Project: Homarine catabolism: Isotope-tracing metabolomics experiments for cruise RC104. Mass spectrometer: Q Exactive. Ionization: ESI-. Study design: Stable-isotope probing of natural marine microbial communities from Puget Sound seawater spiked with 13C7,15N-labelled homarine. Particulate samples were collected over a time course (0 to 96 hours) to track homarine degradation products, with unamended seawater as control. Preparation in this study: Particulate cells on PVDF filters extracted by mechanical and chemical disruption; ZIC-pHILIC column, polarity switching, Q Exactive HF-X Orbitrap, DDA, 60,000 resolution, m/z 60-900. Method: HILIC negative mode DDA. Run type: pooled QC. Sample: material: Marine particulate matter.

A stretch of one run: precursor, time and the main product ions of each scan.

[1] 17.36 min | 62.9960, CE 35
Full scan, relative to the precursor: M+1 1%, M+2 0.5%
60.9919 1
62.9962 100

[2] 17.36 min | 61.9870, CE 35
60.9920 1
61.9872 100
61.9952 35

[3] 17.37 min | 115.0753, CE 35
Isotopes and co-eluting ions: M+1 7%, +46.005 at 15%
53.9976 4
71.0126 10
71.0491 14
73.0396 22
74.9925 36
75.8788 4
89.0133 7
97.9301 9
110.0545 4
115.0753 100

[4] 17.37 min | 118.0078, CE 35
50.0025 6
64.0180 22
65.0134 12
72.9428 4
77.0133 14
91.0290 19
94.9918 100
95.9511 10
100.9248 18
118.0079 6

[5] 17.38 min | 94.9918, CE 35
58.9707 2
68.0130 1
76.9689 75
94.9919 100

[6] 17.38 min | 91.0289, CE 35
50.0024 18
59.9661 3
64.0180 3
65.0557 2
72.9806 2
74.9896 50
87.0995 3
91.0290 100

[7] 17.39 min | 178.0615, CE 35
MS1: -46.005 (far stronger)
61.9871 38
65.9972 16
78.9581 13
82.0399 11
82.9542 10
89.8710 10
90.9543 11
94.1061 11
119.0242 22
134.0240 12
136.0511 18
137.9398 100
138.9367 58
138.9422 12
170.1613 13
178.0614 29

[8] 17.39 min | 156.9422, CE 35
65.0134 3
74.9927 6
78.9579 1
78.9723 1
79.9800 2
89.0135 1
90.9702 100
91.0291 1
92.0495 3
93.0528 14
115.0292 4
116.0244 1
130.0401 10
134.9605 1
156.9383 2
156.9428 4

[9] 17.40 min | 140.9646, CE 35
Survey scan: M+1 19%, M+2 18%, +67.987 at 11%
63.9612 7
69.9603 1
69.9644 1
74.9926 100
75.9934 2
99.0553 2
140.9646 3

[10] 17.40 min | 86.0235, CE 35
57.3484 5
58.9518 5
63.5330 5
66.6682 5
66.7659 6
69.8233 5
74.9227 5
76.1575 5
79.2208 5
86.0235 100

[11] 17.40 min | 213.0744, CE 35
63.9612 10
64.9691 19
65.9570 1
65.9684 2
66.9649 1
92.0494 3
93.0527 3
136.0428 2
137.0463 2
141.0005 3
142.0042 5
146.0965 1
147.0999 7
148.1124 1
149.1156 12
156.0116 2
157.0155 2
213.0780 100

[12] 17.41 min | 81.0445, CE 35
53.0132 1
55.0747 1
64.0181 5
65.0133 17
81.0446 100

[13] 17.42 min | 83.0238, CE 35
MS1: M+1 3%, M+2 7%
56.0003 1
65.0133 1
68.0004 1
83.0239 100

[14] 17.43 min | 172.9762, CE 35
65.0133 6
66.0087 1
67.0290 5
74.9926 35
81.0447 3
85.8973 1
90.9702 48
91.0290 5
94.9794 3
99.9774 1
105.0446 2
106.0398 4
119.0241 6
130.0399 1
131.0353 3
132.0558 14
132.9833 69
133.9842 3
134.9601 1
145.0512 2
146.0350 10
146.0716 4
154.9589 100
155.9582 2
172.9762 68

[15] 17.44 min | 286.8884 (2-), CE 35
56.0083 6
66.5378 9
74.9926 38
75.8466 7
88.1643 8
89.6957 8
95.0449 8
105.1673 8
130.9183 7
135.9337 7
180.9572 11
181.0293 7
199.7368 7
206.9369 10
224.9474 14
227.9230 11
240.9126 22
241.4124 7
246.9296 14
260.9087 38
264.9429 11
273.8993 100
274.3990 13
286.8901 60
290.9226 8
330.9109 21
565.2195 8

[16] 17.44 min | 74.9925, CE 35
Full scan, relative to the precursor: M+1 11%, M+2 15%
59.9661 1
74.9926 100

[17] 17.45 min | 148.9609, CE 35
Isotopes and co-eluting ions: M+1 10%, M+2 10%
65.9972 1
74.9926 56
75.9933 2
81.0445 1
87.0820 1
90.9700 1
106.0399 3
107.0238 1
122.0350 1
130.8496 1
148.9610 100

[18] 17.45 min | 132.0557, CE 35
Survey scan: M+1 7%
50.0024 5
57.0691 2
58.0286 3
64.0180 6
65.0134 12
67.0290 66
74.9927 6
77.0134 2
81.0447 23
90.0338 3
91.0291 100
93.0002 6
105.0447 33
106.0399 4
132.0558 90

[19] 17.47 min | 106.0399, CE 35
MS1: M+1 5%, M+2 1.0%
64.0181 13
65.0133 14
79.0291 1
106.0399 100

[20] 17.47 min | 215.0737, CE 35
64.9691 1
65.9571 11
66.9649 22
74.9926 3
78.9445 1
90.9700 1
92.0495 3
93.0527 4
93.9757 1
132.9834 2
138.0387 3
139.0420 2
142.9966 4
144.0000 4
144.0082 5
147.1000 8
148.9611 43
149.1156 12
149.9619 2
151.1230 1
158.0074 1
159.0110 2
171.0196 2
172.0031 1
174.9405 10
188.9540 4
192.9512 8
215.0739 100

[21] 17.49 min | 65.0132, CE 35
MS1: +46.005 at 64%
64.0055 2
64.9691 1
65.0133 100

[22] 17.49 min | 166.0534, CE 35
65.0134 2
65.9974 2
67.0290 3
75.0218 1
79.9562 53
80.9639 3
81.0447 3
82.0285 1
82.0399 7
90.0085 2
90.9700 2
97.0395 5
109.0397 4
123.0554 2
124.0508 7
124.0870 2
125.0346 2
136.0507 2
139.0506 2
150.0083 2
166.0538 100

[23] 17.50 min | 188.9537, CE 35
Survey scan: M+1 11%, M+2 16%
65.0133 3
65.9974 1
74.9926 18
82.0398 2
90.9703 6
106.0399 5
107.0241 1
120.0555 2
121.0395 2
130.0404 1
132.9833 4
147.0556 1
147.0668 5
148.0508 3
148.9610 100
149.9618 2
162.0667 5
174.9405 10
188.9538 12

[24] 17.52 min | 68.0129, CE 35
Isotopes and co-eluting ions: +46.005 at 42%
50.0025 36
65.9974 3
68.0130 100

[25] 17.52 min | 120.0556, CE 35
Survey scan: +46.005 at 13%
61.9871 2
65.0133 3
77.0132 1
79.0290 3
79.1137 1
93.0082 1
94.9919 29
102.9222 1
105.0319 2
120.0557 100

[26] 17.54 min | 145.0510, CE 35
64.0181 3
65.0134 6
77.0134 12
90.0085 3
94.8687 2
100.9250 6
118.0401 100
145.0511 44

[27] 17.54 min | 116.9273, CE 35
71.0490 1
73.0283 12
76.9902 1
90.0085 10
90.0335 1
90.9702 1
94.9919 1
99.0076 1
99.9246 17
112.9756 1
116.9275 100

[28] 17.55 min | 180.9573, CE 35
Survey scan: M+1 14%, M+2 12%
74.9926 100
75.9933 2
82.0399 1
140.8338 1
140.9646 45
158.9754 15
180.9576 4

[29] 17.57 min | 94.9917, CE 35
58.9707 2
76.9688 79
94.9918 100

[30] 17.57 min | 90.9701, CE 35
50.0024 7
59.9661 1
64.0181 1
64.9569 1
66.9267 1
66.9822 1
74.9896 9
90.9702 100

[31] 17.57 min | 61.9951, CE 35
60.9920 1
61.9872 100
61.9952 34

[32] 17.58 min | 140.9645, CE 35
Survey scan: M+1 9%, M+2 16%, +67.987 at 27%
63.9612 6
74.9926 100
75.9935 2
93.0333 1
99.0553 2

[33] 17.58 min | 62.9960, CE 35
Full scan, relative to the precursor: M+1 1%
60.9919 1
62.9962 100

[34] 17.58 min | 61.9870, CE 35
60.9919 1
61.9872 100
61.9952 34

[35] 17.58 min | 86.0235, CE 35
60.8955 6
70.0911 6
80.9085 6
86.0236 100

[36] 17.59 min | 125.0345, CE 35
55.9825 43
58.0287 47
61.0860 38
67.0290 100
77.9234 34
78.9387 41
125.0346 92

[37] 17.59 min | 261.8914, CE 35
56.9211 10
57.0782 10
74.9926 81
231.9487 12
235.9103 11
241.8952 18
248.9009 51
261.8911 100

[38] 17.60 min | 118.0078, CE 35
50.0025 5
61.9345 4
64.0181 23
65.0134 18
65.9924 5
67.0290 5
72.9483 5
72.9509 4
73.0281 4
74.0318 4
77.0134 13
79.0197 5
91.0119 6
91.0290 30
94.9919 100
95.9511 6
100.9248 13

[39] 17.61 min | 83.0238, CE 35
56.0005 1
65.0133 2
83.0239 100

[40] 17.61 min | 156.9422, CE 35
65.0134 2
74.9926 6
78.9579 1
79.9800 1
89.0134 1
90.9702 100
92.0495 3
93.0528 14
115.0291 2
130.0401 7
134.9603 1
156.9383 2
156.9427 3

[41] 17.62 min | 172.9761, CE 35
65.0134 5
67.0289 2
74.9926 34
76.9687 1
81.0445 2
90.9702 43
91.0289 4
94.9794 3
105.0446 3
106.0399 3
111.0805 1
119.0239 7
130.0399 2
131.0354 2
132.0556 12
132.9834 67
133.9842 3
146.0350 9
146.0715 3
154.9589 100
172.9762 53

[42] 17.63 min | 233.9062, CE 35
56.9290 17
61.9871 55
74.9926 100
95.9820 22
148.9615 49
188.1168 21
222.1406 29
222.1503 23
229.9213 28
233.9071 25

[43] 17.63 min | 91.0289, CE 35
50.0025 22
51.9939 3
59.9661 3
64.0181 3
74.0598 3
74.9896 49
91.0290 100

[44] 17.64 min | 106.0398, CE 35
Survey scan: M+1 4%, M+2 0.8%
56.0656 1
64.0181 11
64.9389 1
65.0133 16
74.0168 1
79.0291 1
106.0399 100

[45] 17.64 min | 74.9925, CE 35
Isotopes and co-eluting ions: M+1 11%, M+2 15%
59.9661 1
74.9926 100

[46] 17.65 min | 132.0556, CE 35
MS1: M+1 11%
50.0024 3
64.0181 7
65.0050 2
65.0133 16
67.0290 73
74.9925 5
77.0134 5
81.0446 20
91.0290 100
93.0000 5
105.0447 34
106.0401 3
132.0558 95

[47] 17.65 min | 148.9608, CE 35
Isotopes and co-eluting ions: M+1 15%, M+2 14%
65.0134 1
74.9926 60
75.9935 1
90.9324 1
90.9702 1
106.0399 2
122.0351 1
148.9610 100

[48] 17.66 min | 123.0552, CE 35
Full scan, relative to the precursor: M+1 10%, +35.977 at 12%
56.9946 5
58.0287 16
59.9840 6
60.9919 7
64.0181 11
65.0133 13
73.0372 3
73.0835 4
79.0288 5
79.9821 4
80.0326 4
81.0446 85
82.0287 28
82.0398 7
94.9920 5
95.0125 6
95.0603 6
96.0441 6
123.0554 100

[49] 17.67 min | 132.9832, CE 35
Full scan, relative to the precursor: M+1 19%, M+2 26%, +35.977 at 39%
64.0180 1
65.0133 7
67.0290 3
68.0243 1
74.9897 2
74.9926 9
75.8767 1
79.0977 1
81.0446 2
82.0399 2
82.8741 1
91.0290 9
92.0242 2
92.0324 3
93.0001 12
105.0446 1
106.0400 8
132.9834 100

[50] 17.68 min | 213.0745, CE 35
63.9613 10
64.9691 21
65.9685 1
66.9650 1
92.0494 3
93.0528 3
94.0369 1
136.0429 3
137.0464 2
141.0007 4
142.0043 4
146.0970 1
147.1000 7
148.1122 1
149.1157 13
156.0117 1
157.0155 2
213.0782 100

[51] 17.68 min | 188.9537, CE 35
56.9946 2
65.0134 1
65.9973 1
74.9926 17
81.0446 1
90.9702 6
106.0399 3
120.0557 2
132.0559 1
132.9834 4
147.0668 4
148.0509 3
148.9610 100
149.9617 2
150.9653 1
162.0667 2
174.9405 8
188.9538 12
